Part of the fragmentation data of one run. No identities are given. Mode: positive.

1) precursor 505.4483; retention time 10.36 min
81.0718; 4% | 82.9903; 8% |
83.0866; 6% | 85.0770; 6% |
85.1024; 19% | 109.1020; 8% |
112.0879; 7% | 200.2383; 8% |
270.3149; 100% | 271.3229; 24%

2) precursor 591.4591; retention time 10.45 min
81.0709; 2% | 85.0771; 5% |
130.1606; 21% | 131.1634; 3% |
144.1756; 1% | 200.2371; 16% |
426.1028; 1% | 545.4547; 14% |
546.4614; 3% | 591.4590; 100%

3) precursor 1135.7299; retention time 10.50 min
89.0608; 15% | 95.0172; 8% |
103.0756; 100% | 147.1033; 23% |
225.0453; 5% | 395.2452; 5% |
995.7687; 18% | 996.7704; 6% |
1041.7898; 5% | 1090.7405; 5%

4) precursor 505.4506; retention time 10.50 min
81.0711; 6% | 82.9906; 24% |
95.0866; 7% | 175.0477; 6% |
200.2398; 13% | 270.3148; 100% |
271.3221; 20% | 367.7796; 6% |
440.2245; 6% | 483.8981; 7%

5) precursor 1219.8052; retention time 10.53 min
81.0710; 8% | 103.0756; 100% |
147.1034; 16% | 169.0363; 5% |
474.0029; 5% | 873.8631; 5% |
1129.8176; 5% | 1130.8226; 7% |
1136.0962; 5% | 1219.8123; 57%

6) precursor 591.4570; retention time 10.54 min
85.0773; 8% | 95.0868; 2% |
109.1024; 2% | 130.1591; 39% |
131.1639; 3% | 200.2404; 8% |
545.4642; 18% | 546.4694; 9% |
550.1835; 2% | 591.4598; 100%

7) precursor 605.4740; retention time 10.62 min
85.0770; 2% | 90.9778; 2% |
130.1592; 20% | 200.2372; 19% |
270.3199; 7% | 271.3231; 2% |
398.1039; 2% | 559.4826; 13% |
560.4753; 3% | 605.4741; 100%

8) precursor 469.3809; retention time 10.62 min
83.0864; 3% | 89.0611; 8% |
95.0870; 6% | 97.1023; 2% |
109.1022; 4% | 149.0253; 6% |
169.1607; 3% | 287.1747; 15% |
407.4317; 3% | 469.3782; 100%

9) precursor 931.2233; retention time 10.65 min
89.0608; 6% | 103.0756; 38% |
115.1362; 2% | 147.1036; 3% |
170.1326; 3% | 270.3151; 100% |
285.0104; 3% | 474.2422; 3% |
529.3195; 3% | 931.2200; 24%

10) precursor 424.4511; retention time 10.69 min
85.1026; 6% | 89.0602; 13% |
95.0867; 2% | 133.0875; 7% |
149.0468; 10% | 167.0553; 34% |
177.1142; 2% | 239.1524; 4% |
242.2511; 6% | 424.4508; 100%

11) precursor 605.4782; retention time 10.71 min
87.0927; 3% | 90.9778; 3% |
130.1606; 15% | 200.2369; 31% |
206.9851; 2% | 270.3188; 13% |
288.8021; 2% | 559.4767; 6% |
560.4781; 5% | 605.4741; 100%

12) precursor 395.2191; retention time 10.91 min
116.9719; 36% | 158.9971; 36% |
173.0105; 60% | 174.9923; 75% |
177.0055; 43% | 189.0054; 65% |
203.0208; 28% | 331.1769; 100% |
333.1729; 33% | 349.1878; 69%

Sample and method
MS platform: Q Exactive
Preparation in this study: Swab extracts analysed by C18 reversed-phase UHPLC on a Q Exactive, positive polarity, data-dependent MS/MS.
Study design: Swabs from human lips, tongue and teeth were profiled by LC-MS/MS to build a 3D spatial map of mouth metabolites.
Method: C18 RP-UHPLC, Q Exactive, positive mode
Run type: standard
Study: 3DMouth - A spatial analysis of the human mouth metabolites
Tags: Human, Swab, Mouth, Teeth
